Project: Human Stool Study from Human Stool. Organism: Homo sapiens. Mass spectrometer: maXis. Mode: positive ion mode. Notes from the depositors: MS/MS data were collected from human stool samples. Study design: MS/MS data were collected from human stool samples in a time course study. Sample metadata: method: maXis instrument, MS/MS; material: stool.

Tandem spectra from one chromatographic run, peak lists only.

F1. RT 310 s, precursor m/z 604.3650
{"msms": [[133.093,43],[144.083,47],[166.098,26],[177.120,40],[188.113,20],[221.149,18],[601.354,30],[601.856,33],[602.358,17],[604.366,999]]}

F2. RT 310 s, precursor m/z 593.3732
{"msms": [[102.074,131],[124.087,93],[133.093,999],[144.084,492],[146.102,74],[155.106,108],[166.098,316],[177.121,668],[188.112,115],[221.149,187]]}

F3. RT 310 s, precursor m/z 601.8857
{"msms": [[133.093,999],[144.084,766],[166.098,445],[177.121,798],[178.122,94],[188.112,263],[210.125,150],[221.148,253],[265.176,75],[287.157,78]]}

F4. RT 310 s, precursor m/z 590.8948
{"msms": [[102.073,141],[124.087,93],[133.093,999],[144.084,440],[146.102,87],[155.107,119],[166.098,272],[177.121,699],[188.111,108],[221.149,220]]}

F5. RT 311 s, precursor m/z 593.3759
{"msms": [[102.073,124],[124.087,80],[131.077,86],[133.093,999],[134.097,80],[144.084,389],[166.098,254],[177.121,615],[188.112,151],[221.149,191]]}

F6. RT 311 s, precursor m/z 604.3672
{"msms": [[133.093,55],[144.084,38],[166.099,24],[177.121,37],[188.112,15],[221.149,11],[601.359,24],[601.859,32],[602.362,12],[604.367,999]]}

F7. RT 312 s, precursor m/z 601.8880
{"msms": [[102.073,92],[131.077,92],[133.093,999],[134.096,94],[144.084,777],[166.098,475],[177.121,998],[188.111,230],[210.126,145],[221.149,287]]}

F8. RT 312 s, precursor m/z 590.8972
{"msms": [[102.073,108],[124.088,145],[133.093,999],[144.085,425],[146.101,104],[155.107,124],[166.098,272],[177.121,720],[188.113,86],[221.150,190]]}

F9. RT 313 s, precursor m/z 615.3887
{"msms": [[102.074,97],[124.087,88],[133.093,999],[144.085,419],[155.106,81],[166.098,300],[177.121,700],[188.111,179],[210.126,78],[221.150,240]]}

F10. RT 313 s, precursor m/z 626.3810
{"msms": [[133.094,37],[144.084,51],[166.098,28],[177.122,34],[188.113,22],[221.149,20],[623.371,23],[623.874,36],[624.375,16],[626.382,999]]}

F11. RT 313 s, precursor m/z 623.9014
{"msms": [[133.094,999],[134.098,91],[144.085,809],[166.098,558],[177.121,770],[188.113,336],[210.127,180],[221.149,282],[265.178,90],[622.059,153]]}

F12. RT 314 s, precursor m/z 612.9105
{"msms": [[102.073,131],[124.088,90],[133.093,999],[144.085,340],[146.101,85],[155.107,118],[166.099,247],[177.121,644],[188.112,101],[221.149,173]]}

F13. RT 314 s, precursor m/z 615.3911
{"msms": [[102.074,136],[124.087,94],[133.093,999],[134.097,64],[144.085,551],[155.107,75],[166.099,329],[177.121,717],[188.113,103],[221.150,212]]}

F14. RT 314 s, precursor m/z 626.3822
{"msms": [[133.094,60],[144.084,38],[166.099,25],[177.121,46],[188.112,18],[221.151,12],[623.372,30],[623.876,31],[624.377,17],[626.383,999]]}

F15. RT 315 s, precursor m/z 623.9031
{"msms": [[133.093,999],[134.097,65],[144.085,554],[166.099,497],[177.121,766],[178.125,83],[188.113,270],[210.126,107],[221.150,212],[622.058,127]]}

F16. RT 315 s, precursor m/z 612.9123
{"msms": [[102.074,227],[124.088,125],[133.093,999],[144.085,496],[146.101,94],[155.107,88],[166.099,242],[177.121,813],[188.112,97],[221.149,229]]}

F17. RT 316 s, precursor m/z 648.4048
{"msms": [[133.095,45],[144.086,42],[166.101,36],[177.124,40],[188.116,19],[221.152,15],[645.394,29],[645.896,27],[646.398,21],[648.406,999]]}

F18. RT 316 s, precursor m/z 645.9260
{"msms": [[133.095,999],[134.100,93],[144.087,701],[166.101,441],[177.124,727],[178.128,81],[188.115,298],[210.130,112],[221.152,224],[265.183,106]]}

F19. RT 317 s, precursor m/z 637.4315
{"msms": [[102.078,105],[124.092,114],[133.099,999],[134.101,77],[144.091,492],[166.105,348],[175.112,91],[177.129,766],[188.120,161],[221.159,198]]}

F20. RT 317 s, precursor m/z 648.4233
{"msms": [[133.099,51],[144.091,41],[166.105,27],[177.128,39],[188.120,16],[221.159,11],[645.414,38],[645.914,31],[646.414,19],[648.425,999]]}

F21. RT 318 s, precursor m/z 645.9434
{"msms": [[102.079,116],[133.099,999],[144.091,688],[166.106,562],[177.129,771],[178.132,79],[188.121,271],[210.135,110],[221.159,259],[232.150,80]]}

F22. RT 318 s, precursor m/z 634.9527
{"msms": [[102.078,141],[124.093,124],[133.099,999],[144.090,444],[155.113,142],[166.105,262],[175.114,68],[177.129,695],[188.120,121],[221.159,244]]}

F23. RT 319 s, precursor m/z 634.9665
{"msms": [[102.080,92],[124.096,128],[133.102,999],[144.094,380],[146.110,102],[155.117,131],[166.109,218],[177.132,690],[188.124,126],[221.163,189]]}

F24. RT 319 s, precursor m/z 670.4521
{"msms": [[133.102,47],[144.094,41],[166.109,36],[177.133,36],[188.124,16],[221.164,17],[667.445,37],[667.944,30],[668.447,21],[670.454,999]]}

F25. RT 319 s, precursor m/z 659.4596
{"msms": [[102.080,80],[124.096,77],[133.102,999],[134.105,80],[144.094,543],[155.117,94],[166.110,397],[177.133,684],[188.125,171],[221.164,223]]}

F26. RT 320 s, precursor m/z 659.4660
{"msms": [[102.080,102],[124.096,62],[133.103,999],[144.095,519],[155.117,70],[166.111,275],[177.134,659],[178.137,73],[188.126,132],[221.166,196]]}

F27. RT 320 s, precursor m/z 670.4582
{"msms": [[133.103,52],[144.095,39],[166.110,26],[177.134,46],[188.126,16],[221.164,11],[667.448,44],[667.951,34],[668.450,22],[670.459,999]]}

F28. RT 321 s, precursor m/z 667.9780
{"msms": [[102.081,88],[133.103,999],[144.095,662],[166.110,471],[177.134,689],[178.138,80],[188.126,357],[210.141,122],[221.165,243],[265.195,99]]}

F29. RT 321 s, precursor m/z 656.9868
{"msms": [[102.081,130],[124.096,132],[133.103,999],[144.095,470],[155.119,125],[166.110,280],[177.134,681],[178.138,87],[188.125,100],[221.165,280]]}

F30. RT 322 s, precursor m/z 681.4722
{"msms": [[124.095,98],[133.101,999],[144.093,599],[155.116,97],[166.108,415],[175.116,72],[177.132,759],[188.123,215],[210.140,91],[221.162,222]]}

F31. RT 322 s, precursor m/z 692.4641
{"msms": [[133.101,44],[144.093,46],[166.108,31],[177.132,36],[188.123,17],[221.162,14],[689.456,62],[689.958,42],[690.459,30],[692.467,999]]}

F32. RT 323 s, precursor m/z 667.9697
{"msms": [[102.080,321],[124.095,318],[133.101,999],[144.093,58],[146.110,211],[155.116,264],[168.125,63],[177.132,542],[199.147,68],[221.162,125]]}

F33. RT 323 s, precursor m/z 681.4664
{"msms": [[102.079,106],[124.093,78],[133.100,999],[134.103,82],[144.092,638],[155.114,100],[166.107,340],[177.130,737],[188.122,169],[221.160,213]]}

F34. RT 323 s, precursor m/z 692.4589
{"msms": [[133.100,57],[144.091,42],[166.107,30],[177.130,46],[188.122,17],[221.161,15],[689.449,44],[689.951,34],[690.454,23],[692.460,999]]}

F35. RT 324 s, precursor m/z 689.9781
{"msms": [[102.078,87],[124.094,98],[133.100,999],[144.092,397],[155.115,127],[166.107,305],[177.130,669],[188.122,189],[210.138,125],[221.160,220]]}

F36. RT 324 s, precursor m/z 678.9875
{"msms": [[102.078,110],[124.093,104],[133.100,999],[144.091,380],[155.114,144],[166.107,190],[177.130,713],[178.132,77],[188.121,130],[221.161,209]]}

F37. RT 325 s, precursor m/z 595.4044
{"msms": [[166.102,53],[344.204,61],[345.214,618],[346.216,140],[470.310,999],[471.312,329],[472.314,49],[595.406,579]]}

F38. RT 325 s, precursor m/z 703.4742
{"msms": [[124.092,80],[133.099,999],[134.102,80],[144.090,681],[155.114,106],[166.105,406],[177.128,746],[188.120,197],[210.135,110],[221.159,241]]}

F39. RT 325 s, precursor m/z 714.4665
{"msms": [[133.098,58],[144.090,49],[166.105,34],[177.128,46],[188.119,20],[221.159,18],[711.458,82],[711.959,67],[712.460,41],[714.468,999]]}

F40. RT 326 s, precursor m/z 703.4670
{"msms": [[131.081,80],[133.097,999],[144.088,632],[155.112,97],[166.104,385],[177.127,689],[188.118,225],[210.133,110],[221.156,252],[265.185,96]]}

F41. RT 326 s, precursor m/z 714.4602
{"msms": [[133.097,130],[144.089,59],[166.103,34],[177.126,97],[188.119,30],[221.155,32],[711.450,58],[711.951,43],[712.456,32],[714.460,999]]}

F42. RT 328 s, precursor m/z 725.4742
{"msms": [[133.096,999],[134.099,84],[144.087,555],[155.111,76],[166.102,385],[177.125,699],[178.128,71],[188.116,202],[210.130,86],[221.154,244]]}

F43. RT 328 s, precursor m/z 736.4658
{"msms": [[133.096,69],[144.087,45],[166.101,32],[177.125,43],[188.116,25],[733.458,86],[733.960,63],[734.462,44],[734.962,14],[736.468,999]]}

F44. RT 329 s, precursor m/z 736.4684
{"msms": [[102.076,49],[133.096,272],[144.087,51],[155.110,50],[166.101,53],[177.124,153],[733.457,83],[733.960,51],[734.462,41],[736.467,999]]}

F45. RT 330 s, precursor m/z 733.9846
{"msms": [[102.076,234],[124.090,256],[133.096,999],[144.087,106],[146.104,190],[155.110,255],[175.108,95],[177.125,628],[199.137,86],[221.153,163]]}

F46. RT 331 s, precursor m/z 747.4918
{"msms": [[133.097,999],[144.088,529],[166.102,344],[175.109,91],[177.126,741],[178.129,87],[188.116,218],[210.132,116],[221.155,222],[265.183,89]]}

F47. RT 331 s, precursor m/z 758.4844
{"msms": [[133.096,91],[144.088,53],[166.102,48],[177.125,59],[188.117,26],[755.477,85],[755.978,83],[756.480,52],[756.977,20],[758.485,999]]}

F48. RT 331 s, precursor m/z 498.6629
{"msms": [[102.076,351],[124.090,276],[133.097,999],[144.087,271],[146.105,224],[177.125,577],[221.155,134],[393.239,127],[437.268,148],[481.298,141]]}

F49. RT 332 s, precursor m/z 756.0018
{"msms": [[102.076,176],[133.096,999],[144.087,417],[155.111,101],[166.102,365],[177.125,780],[188.117,275],[210.132,181],[221.154,231],[265.183,124]]}

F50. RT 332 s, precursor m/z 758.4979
{"msms": [[102.076,211],[124.090,208],[133.096,999],[144.088,119],[146.105,151],[155.110,229],[177.125,586],[221.154,118],[755.471,159],[755.977,123]]}

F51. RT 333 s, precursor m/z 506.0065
{"msms": [[102.076,457],[111.082,53],[124.090,302],[133.096,999],[134.099,56],[146.104,150],[155.110,132],[177.125,376],[221.154,48]]}

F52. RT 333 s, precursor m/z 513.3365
{"msms": [[102.076,357],[124.090,298],[133.096,999],[144.087,268],[146.104,203],[166.102,112],[177.125,634],[221.154,144],[393.237,114],[481.296,124]]}

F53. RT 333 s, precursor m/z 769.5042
{"msms": [[133.096,999],[134.099,91],[144.088,615],[155.110,97],[166.102,536],[177.125,848],[188.116,310],[210.130,136],[221.153,301],[265.183,89]]}

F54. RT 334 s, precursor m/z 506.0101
{"msms": [[102.076,517],[111.082,61],[124.090,285],[131.080,55],[133.096,999],[134.099,57],[146.105,135],[155.110,122],[177.125,403],[221.154,41]]}

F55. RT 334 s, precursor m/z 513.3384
{"msms": [[102.076,350],[124.090,310],[133.096,999],[144.087,309],[146.104,204],[166.102,122],[177.125,694],[221.154,153],[393.237,126],[437.266,136]]}

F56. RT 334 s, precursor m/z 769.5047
{"msms": [[102.076,78],[133.096,999],[144.088,531],[155.110,94],[166.102,419],[177.125,629],[188.116,194],[210.130,102],[221.154,202],[265.185,80]]}

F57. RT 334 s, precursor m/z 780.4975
{"msms": [[102.076,101],[124.090,103],[133.096,482],[144.087,90],[155.110,113],[177.125,367],[221.154,90],[777.489,128],[777.991,84],[780.498,999]]}

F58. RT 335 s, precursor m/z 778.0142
{"msms": [[102.076,210],[124.090,191],[133.096,999],[144.087,220],[146.104,159],[155.111,253],[166.102,160],[177.125,727],[188.116,143],[221.154,215]]}

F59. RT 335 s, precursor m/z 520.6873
{"msms": [[102.076,485],[111.081,54],[124.090,266],[131.080,46],[133.096,999],[134.099,61],[146.104,126],[155.111,116],[177.125,398]]}

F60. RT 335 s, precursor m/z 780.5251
{"msms": [[102.076,233],[124.090,272],[133.096,999],[146.105,155],[155.110,217],[168.119,82],[177.125,592],[199.140,95],[221.154,135],[777.487,88]]}
